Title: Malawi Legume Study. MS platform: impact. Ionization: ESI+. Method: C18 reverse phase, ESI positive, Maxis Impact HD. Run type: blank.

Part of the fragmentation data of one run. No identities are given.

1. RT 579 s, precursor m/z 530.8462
522.688 3
465.025 4
447.271 5
426.763 5
398.224 4
394.174 4
325.147 4
315.971 3
310.837 3
308.896 3
297.916 3
292.162 3
264.930 3
258.943 4
256.969 3
252.885 4
243.939 9
227.952 7
226.952 100
203.056 3
200.958 4
190.901 6
162.997 3
158.964 40
148.002 4
105.009 5
90.976 19

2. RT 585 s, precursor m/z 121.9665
121.966 100
103.147 14

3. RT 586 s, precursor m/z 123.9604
116.973 28
107.059 24
84.053 30
83.058 100

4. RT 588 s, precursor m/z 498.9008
496.825 10
496.571 3
496.538 4
496.330 6
434.967 3
431.142 3
430.921 4
363.942 5
362.918 7
355.821 5
333.188 3
326.871 3
315.095 6
301.096 5
296.903 4
295.942 4
295.896 3
294.956 6
272.028 3
228.876 4
227.956 8
227.285 3
226.955 100
226.858 4
189.117 4
184.887 3
158.965 37
147.013 4
90.979 18

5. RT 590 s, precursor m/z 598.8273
596.551 5
595.519 8
528.988 5
479.945 8
471.341 5
460.983 5
432.978 6
431.882 6
430.912 20
404.866 5
393.005 6
392.966 5
362.925 23
361.009 5
343.111 5
342.913 5
336.917 8
330.337 6
320.832 5
320.058 5
314.001 5
296.991 6
294.944 28
292.969 5
260.893 5
256.964 6
253.871 6
253.087 5
228.963 5
227.954 10
226.952 100
226.896 5
223.094 5
191.060 5
158.964 52
90.970 11

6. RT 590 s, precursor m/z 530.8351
529.025 3
465.086 3
460.999 4
415.801 3
394.045 3
376.814 3
362.927 5
352.812 4
328.899 6
305.977 4
295.090 3
270.997 4
260.889 4
229.801 3
226.952 100
226.907 6
209.917 3
158.965 31
90.975 13

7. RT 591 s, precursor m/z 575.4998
575.504 100
573.519 11
573.365 25
558.538 6
519.243 6
458.966 6
406.961 7
352.835 6
342.973 9
341.887 7
336.919 11
333.278 7
324.332 6
317.208 6
308.141 7
295.306 7
271.096 6
270.983 6
270.865 6
268.945 7
243.935 14
242.935 6
227.956 11
226.956 22
222.990 7
216.924 17
202.252 6
200.955 18
200.930 6
184.891 9
178.123 5
173.094 6
159.132 6
152.968 6
151.073 6
134.997 12

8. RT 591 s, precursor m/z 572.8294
570.906 43
570.564 47
569.578 61
511.397 82
461.242 45
460.870 43
455.994 53
438.918 47
436.988 45
404.924 51
388.782 43
382.184 53
379.005 49
378.916 47
366.987 59
336.925 100
336.900 45
319.884 45
306.887 45
304.978 80
282.276 51
269.927 45
253.930 47
248.008 43
238.901 45
226.956 63
221.010 57
196.094 53
182.918 55
170.966 49
166.015 84
158.961 49
135.003 53
90.976 43
90.963 43
83.086 67

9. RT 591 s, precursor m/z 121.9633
122.094 10
121.965 100
120.962 6

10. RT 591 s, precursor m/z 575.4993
575.499 100
573.511 6
573.367 11
572.395 6
439.028 3
436.996 4
409.033 4
391.977 3
381.209 4
371.159 5
369.084 3
368.076 5
336.931 15
326.387 3
322.989 4
275.155 4
275.082 5
272.998 3
269.028 4
243.944 6
238.954 5
232.091 4
226.952 19
217.074 4
204.073 4
200.954 19
198.985 3
197.976 4
189.017 4
187.037 3
174.030 4
170.015 4
135.000 4
132.990 5
107.969 5
90.975 5

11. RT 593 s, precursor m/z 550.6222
550.630 100
549.004 1
548.643 1
548.356 1
548.317 1
546.093 1
534.901 1
497.034 1
481.212 2
472.962 1
380.966 1
345.192 1
344.228 1
343.204 1
323.045 1
316.957 1
311.294 2
309.321 1
299.355 3
299.318 2
298.350 11
296.326 1
294.931 2
282.282 1
243.946 2
241.043 1
226.953 3
226.930 1
218.920 2
216.114 1
213.987 1
158.965 4
148.999 1
140.064 1
90.975 3
80.947 3

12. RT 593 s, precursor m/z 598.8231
596.611 4
596.406 4
596.286 5
580.963 4
531.005 5
530.887 4
530.775 5
526.267 7
494.340 5
462.859 6
460.869 4
436.936 4
432.001 6
431.004 5
430.920 5
394.883 7
393.015 5
362.925 28
352.933 4
330.041 4
302.042 5
299.118 4
297.288 4
294.939 8
293.130 7
270.962 5
263.960 5
227.955 7
226.950 100
216.927 4
200.953 18
176.978 4
158.962 45
158.028 5
90.976 22
80.946 6
